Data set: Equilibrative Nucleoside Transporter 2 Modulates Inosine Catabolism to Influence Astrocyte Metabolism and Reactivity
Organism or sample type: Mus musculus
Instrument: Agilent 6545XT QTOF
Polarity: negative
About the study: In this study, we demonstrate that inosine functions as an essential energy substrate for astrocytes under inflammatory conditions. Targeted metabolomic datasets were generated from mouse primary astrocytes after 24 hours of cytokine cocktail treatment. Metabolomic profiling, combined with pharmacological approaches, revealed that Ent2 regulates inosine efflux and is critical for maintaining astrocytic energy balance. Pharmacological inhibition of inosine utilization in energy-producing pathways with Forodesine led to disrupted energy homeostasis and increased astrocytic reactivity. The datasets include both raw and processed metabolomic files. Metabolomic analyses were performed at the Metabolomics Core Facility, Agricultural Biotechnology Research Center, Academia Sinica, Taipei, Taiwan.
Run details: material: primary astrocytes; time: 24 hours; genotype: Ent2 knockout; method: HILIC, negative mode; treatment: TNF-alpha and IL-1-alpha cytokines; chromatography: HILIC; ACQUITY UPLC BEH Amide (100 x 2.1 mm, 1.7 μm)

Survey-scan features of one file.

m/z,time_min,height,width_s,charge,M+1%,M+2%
85.0,6.33,2.3e3,4,-,-,-
85.0,6.36,2.2e3,5,-,-,-
482.0,6.36,1.4e3,4,-,-,-
77.0,6.38,1.5e3,216,-,-,-
145.1,6.43,1.2e3,6,-,-,-
79.0,6.48,5.3e3,2,-,-,-
85.0,6.48,2.2e3,7,-,-,-
522.0,6.49,1.9e3,5,-,-,-
192.0,6.50,3.8e2,5,-,-,-
295.0,6.51,5.7e2,6,-,-,-
265.1,6.52,4.2e2,18,-,-,-
85.0,6.68,7.1e2,5,-,-,-
79.0,6.69,3.6e3,3,-,-,-
216.1,6.71,4.0e2,4,-,-,-
79.0,6.78,3.1e3,3,-,-,-
159.1,6.82,3.7e2,5,-,-,-
79.0,6.90,3.1e3,12,-,-,-
85.0,6.90,6.7e2,17,-,-,-
165.0,6.96,7.9e2,158,-,-,-
234.0,7.02,3.8e2,17,-,-,-
62.0,7.07,5.6e2,128,-,-,-
79.0,7.08,2.5e3,4,-,-,-
85.0,7.13,5.6e2,21,-,-,-
121.0,7.14,2.6e3,57,-,-,-
79.0,7.18,2.3e3,9,-,-,-
79.0,7.32,2.1e3,3,-,-,-
234.0,7.32,4.0e2,6,-,-,-
194.9,7.35,7.0e2,78,-,-,-
116.9,7.36,4.2e2,65,-,-,-
232.9,7.36,1.4e3,47,1,27,-
79.0,7.38,1.8e3,8,-,-,-
176.9,7.45,4.2e2,78,-,-,-
265.1,7.49,4.9e2,43,-,-,-
79.0,7.54,1.6e3,2,-,-,-
79.0,7.56,1.4e3,5,-,-,-
1239.9,7.59,5.5e2,4,-,-,-
1239.6,7.59,5.3e2,3,-,-,-
1239.4,7.60,3.6e2,2,1,122,-
79.0,7.67,1.6e3,5,-,-,-
234.0,7.67,3.9e2,13,-,-,-
79.0,7.74,1.5e3,8,-,-,-
234.0,7.78,4.3e2,18,-,-,-
79.0,7.91,1.5e3,6,-,-,-
80.9,7.96,3.5e2,25,-,-,-
234.0,7.96,4.5e2,17,-,-,-
83.0,8.01,3.9e2,38,-,-,-
79.0,8.09,1.3e3,5,-,-,-
111.0,8.11,6.8e2,73,-,-,-
234.0,8.14,4.5e2,9,-,-,-
258.9,8.18,3.7e2,10,-,-,-
79.0,8.21,1.2e3,10,-,-,-
234.0,8.25,4.6e2,28,-,-,-
85.0,8.28,5.7e2,91,-,-,-
234.0,8.32,5.1e2,72,-,-,-
79.0,8.43,1.3e3,20,-,-,-
175.0,8.45,7.2e2,241,-,-,-
191.0,8.50,1.0e3,153,-,-,-
164.0,8.60,5.8e2,38,-,-,-
435.1,8.70,9.5e2,38,-,-,-
80.9,8.70,3.6e2,26,-,-,-
97.0,8.75,4.5e2,23,-,-,-
121.0,8.78,2.2e3,23,-,-,-
197.0,8.83,1.9e3,134,-,-,-
179.0,8.83,5.0e2,307,-,-,-
62.0,8.83,4.9e2,59,-,-,-
683.3,8.90,1.1e3,18,-,-,-
79.0,8.90,9.0e2,6,-,-,-
173.0,8.91,1.0e4,243,1,8,-
154.9,8.92,7.9e3,238,1,11,-
78.0,8.93,8.1e2,240,-,-,-
197.0,8.95,2.1e3,163,-,-,-
136.9,8.99,2.2e3,238,-,-,-
156.9,8.99,6.0e2,235,-,-,-
194.9,9.05,7.8e2,237,-,-,-
119.0,9.05,2.9e3,362,-,-,-
221.0,9.05,3.7e2,9,-,-,-
79.0,9.07,9.8e2,9,-,-,-
80.9,9.15,3.6e2,8,-,-,-
95.0,9.17,2.0e3,336,-,-,-
79.0,9.19,9.4e2,4,-,-,-
116.9,9.19,4.1e2,6,-,-,-
79.0,9.23,9.3e2,4,-,-,-
111.0,9.26,5.1e2,130,-,-,-
79.0,9.35,9.1e2,5,-,-,-
97.0,9.42,3.6e2,18,-,-,-
66.0,9.44,3.8e2,34,-,-,-
79.0,9.50,1.1e3,7,-,-,-
79.0,9.59,9.8e2,7,-,-,-
463.1,9.69,3.7e2,6,-,-,-
426.1,9.70,3.9e2,10,-,-,-
260.1,9.71,3.7e2,6,-,-,-
416.1,9.73,4.7e2,28,-,-,-
97.0,9.73,4.2e2,22,-,-,-
79.0,9.78,7.9e2,3,-,-,-
260.1,9.79,3.6e2,6,-,-,-
417.1,9.82,4.3e2,47,-,-,-
469.1,9.83,3.7e2,21,-,-,-
167.0,9.87,5.2e2,247,-,-,-
120.0,9.90,4.1e2,15,-,-,-
66.0,9.93,4.4e2,78,-,-,-
79.0,9.97,1.0e3,9,-,-,-
62.0,10.00,3.6e2,24,-,-,-
79.0,10.04,8.7e2,2,-,-,-
120.0,10.06,4.4e2,14,-,-,-
265.1,10.09,9.8e2,170,-,-,-
260.1,10.09,3.6e2,8,-,-,-
79.0,10.16,8.5e2,7,-,-,-
79.0,10.19,8.3e2,3,-,-,-
396.9,10.20,3.6e2,18,-,-,-
469.1,10.22,4.1e2,9,-,-,-
79.0,10.25,7.0e2,6,-,-,-
120.0,10.26,4.2e2,13,-,-,-
467.0,10.26,3.6e2,15,-,-,-
79.0,10.29,7.8e2,9,-,-,-
456.0,10.29,3.6e2,2,-,-,-
234.9,10.29,3.6e2,13,-,-,-
260.1,10.33,4.1e2,9,-,-,-
176.9,10.34,4.8e2,227,-,-,-
85.0,10.39,3.8e2,18,-,-,-
120.0,10.40,3.7e2,7,-,-,-
463.1,10.41,3.7e2,19,-,-,-
79.0,10.44,6.6e2,5,-,-,-
79.0,10.48,8.0e2,5,-,-,-
232.9,10.54,2.4e3,235,-,-,-
467.0,10.54,3.7e2,14,-,-,-
79.0,10.55,7.5e2,4,-,-,-
463.0,10.58,3.6e2,14,-,-,-
544.4,10.61,3.9e2,15,-,-,-
79.0,10.66,8.6e2,7,-,-,-
77.0,10.69,1.0e4,324,-,-,-
79.0,10.70,8.0e2,4,-,-,-
62.0,10.72,3.6e2,6,-,-,-
467.0,10.73,3.9e2,16,-,-,-
489.7,10.79,4.1e2,6,-,-,-
121.0,10.82,2.1e3,170,-,-,-
467.1,10.82,4.5e2,16,-,-,-
120.0,10.82,4.1e2,4,-,-,-
463.1,10.85,3.7e2,7,-,-,-
79.0,10.86,6.9e2,6,-,-,-
120.0,10.90,4.3e2,4,-,-,-
463.0,10.91,4.8e2,7,-,-,-
79.0,10.95,4.7e2,5,-,-,-
85.0,10.97,4.1e2,14,-,-,-
120.0,10.98,4.0e2,3,-,-,-
120.0,11.03,4.0e2,3,-,-,-
234.9,11.03,3.7e2,9,-,-,-
147.0,11.08,8.1e2,58,-,-,-
120.0,11.16,3.6e2,5,-,-,-
462.8,11.17,4.9e2,66,-,-,-
79.0,11.18,4.8e2,2,-,-,-
111.0,11.19,3.7e2,15,-,-,-
272.1,11.21,3.9e2,14,-,-,-
282.7,11.23,3.7e2,5,-,-,-
281.5,11.26,4.3e2,14,-,-,-
396.9,11.28,4.6e2,12,-,-,-
79.0,11.28,6.9e2,31,-,-,-
404.1,11.29,3.8e2,21,-,-,-
120.0,11.30,5.7e2,10,-,-,-
79.0,11.32,6.9e2,7,-,-,-
463.1,11.32,5.7e2,11,-,-,-
347.1,11.33,3.6e2,23,-,-,-
292.9,11.34,8.2e2,147,-,-,-
260.1,11.34,6.0e2,45,-,-,-
360.9,11.34,4.3e2,20,-,-,-
544.4,11.35,5.7e2,44,-,-,-
373.1,11.35,4.1e2,39,-,-,-
396.9,11.36,5.9e2,6,-,-,-
335.9,11.36,4.7e2,26,-,-,-
544.1,11.36,4.2e2,15,-,-,-
257.0,11.38,6.9e2,153,-,-,-
120.0,11.38,5.8e2,8,-,-,-
301.0,11.38,5.4e2,28,-,-,-
456.0,11.38,4.1e2,21,-,-,-
258.9,11.39,6.5e2,130,-,-,-
312.0,11.39,3.9e2,7,-,-,-
336.9,11.40,1.7e3,25,-,-,-
396.9,11.40,5.2e2,10,-,-,-
353.1,11.40,3.7e2,2,-,-,-
237.6,11.42,4.7e2,22,-,-,-
233.0,11.42,3.9e2,34,-,-,-
352.4,11.42,3.5e2,4,-,-,-
78.9,11.43,6.1e2,4,-,-,-
622.8,11.43,4.4e2,11,-,-,-
477.4,11.43,3.9e2,34,-,-,-
272.1,11.44,4.9e2,13,-,-,-
474.9,11.44,3.6e2,16,-,-,-
460.1,11.44,3.5e2,6,-,-,-
445.1,11.45,3.7e2,9,-,-,-
484.1,11.46,8.6e2,50,-,-,-
462.5,11.46,4.4e2,35,-,-,-
375.1,11.46,3.5e2,6,-,-,-
251.0,11.47,4.9e2,25,-,-,-
337.9,11.47,4.0e2,22,-,-,-
483.7,11.48,1.0e3,77,-,-,-
147.0,11.48,9.9e2,19,-,-,-
456.0,11.48,4.6e2,33,-,-,-
234.0,11.48,6.5e2,24,-,-,-
120.0,11.49,6.9e2,34,-,-,-
608.1,11.49,4.6e2,65,-,-,-
436.1,11.50,7.6e2,51,-,-,-
463.0,11.50,6.7e2,5,-,-,-
282.7,11.50,4.7e2,16,-,-,-
344.0,11.50,4.5e2,73,-,-,-
79.0,11.51,5.8e2,9,-,-,-
164.0,11.52,1.6e3,54,-,-,-
544.8,11.52,5.5e2,61,-,-,-
382.1,11.52,4.1e2,13,-,-,-
147.0,11.53,1.1e3,109,-,-,-
259.6,11.53,1.5e3,61,-,-,-
623.1,11.53,4.2e2,40,-,-,-
463.1,11.54,7.8e2,10,-,-,-
489.1,11.54,5.2e2,56,-,-,-
252.0,11.55,8.7e2,69,-,-,-
163.1,11.55,3.8e2,30,-,-,-
423.1,11.55,3.5e2,13,-,-,-
281.1,11.56,3.9e2,31,-,-,-
490.1,11.56,3.6e2,26,-,-,-
208.0,11.58,5.0e2,78,-,-,-
79.0,11.58,4.9e2,9,-,-,-
483.4,11.58,8.9e2,70,-,-,-
234.0,11.58,7.9e2,3,-,-,-
471.3,11.58,3.8e2,13,-,-,-
617.4,11.58,3.6e2,20,-,-,-
189.0,11.59,7.8e2,106,-,-,-
489.4,11.59,6.0e2,64,-,-,-
489.7,11.59,4.8e2,72,-,-,-
426.6,11.59,3.9e2,32,-,-,-
435.1,11.60,2.8e3,80,-,-,-
416.1,11.60,5.4e2,110,-,-,-
483.1,11.60,4.0e2,44,-,-,-
545.1,11.61,4.0e2,17,-,-,-
312.1,11.61,3.8e2,12,-,-,-
303.5,11.63,7.7e2,46,-,-,-
617.1,11.63,5.4e2,60,-,-,-
550.4,11.63,4.3e2,55,-,-,-
469.4,11.63,4.0e2,49,-,-,-
237.6,11.64,4.6e2,10,-,-,-
426.1,11.66,7.6e2,39,-,-,-
372.1,11.66,4.5e2,67,-,-,-
445.1,11.67,4.0e2,6,-,-,-
550.1,11.68,4.3e2,35,-,-,-
477.7,11.68,8.7e2,79,-,-,-
468.7,11.68,4.6e2,65,-,-,-
451.9,11.70,3.8e2,12,-,-,-
478.4,11.70,3.6e2,9,-,-,-
417.1,11.75,6.6e2,71,-,-,-
381.7,11.75,4.2e2,20,-,-,-
467.1,11.77,6.8e2,53,-,-,-
466.8,11.77,5.6e2,10,-,-,-
451.6,11.78,3.8e2,36,-,-,-
471.4,11.79,4.2e2,16,-,-,-
272.1,11.79,3.7e2,10,-,-,-
463.0,11.80,5.4e2,10,-,-,-
281.5,11.80,5.0e2,37,-,-,-
456.0,11.81,5.7e2,22,-,-,-
469.1,11.83,6.6e2,62,-,-,-
451.6,11.86,3.9e2,6,-,-,-
146.0,11.89,1.1e4,326,-,-,-
477.4,11.89,4.6e2,17,-,-,-
478.4,11.90,3.5e2,6,-,-,-
456.2,11.91,4.3e2,19,-,-,-
78.9,11.92,3.5e2,17,-,-,-
79.0,11.95,3.8e2,9,-,-,-
478.1,11.96,6.5e2,85,-,-,-
484.4,11.96,4.0e2,35,-,-,-
463.1,11.97,6.4e2,11,-,-,-
85.0,12.00,5.1e2,51,-,-,-
456.1,12.06,3.6e2,10,-,-,-
78.9,12.09,3.7e2,9,-,-,-
463.0,12.12,5.1e2,6,-,-,-
462.9,12.17,4.0e2,7,-,-,-
98.9,12.21,2.1e4,59,-,-,-
544.4,12.22,3.6e2,15,-,-,-
83.0,12.24,1.3e3,48,-,-,-
462.9,12.27,5.5e2,6,-,-,-
462.6,12.34,4.2e2,11,-,-,-
100.9,12.36,5.6e3,57,-,-,-
62.0,12.46,3.7e2,16,-,-,-
66.0,12.57,1.5e3,77,-,-,-
252.0,12.72,3.8e2,3,-,-,-
80.9,12.75,3.9e2,13,-,-,-
190.0,12.77,5.1e3,128,-,-,-
73.0,12.82,4.4e2,4,-,-,-
234.0,12.82,1.6e3,92,-,-,-
78.9,13.04,4.0e2,7,-,-,-
80.9,13.26,3.8e2,27,-,-,-
73.0,13.42,5.1e2,90,-,-,-
69.0,13.96,4.0e2,5,-,-,-
99.0,13.98,4.5e2,82,-,-,-
283.3,14.08,3.8e2,14,-,-,-
69.0,14.26,3.7e2,20,-,-,-
73.0,14.50,3.6e2,8,-,-,-
99.0,14.75,4.3e2,47,-,-,-
73.0,14.80,3.9e2,10,-,-,-
99.0,15.17,3.8e2,15,-,-,-
157.0,15.59,4.6e2,120,-,-,-
73.0,15.79,3.6e2,5,-,-,-
69.0,15.81,3.9e2,23,-,-,-
99.0,15.86,4.3e2,7,-,-,-
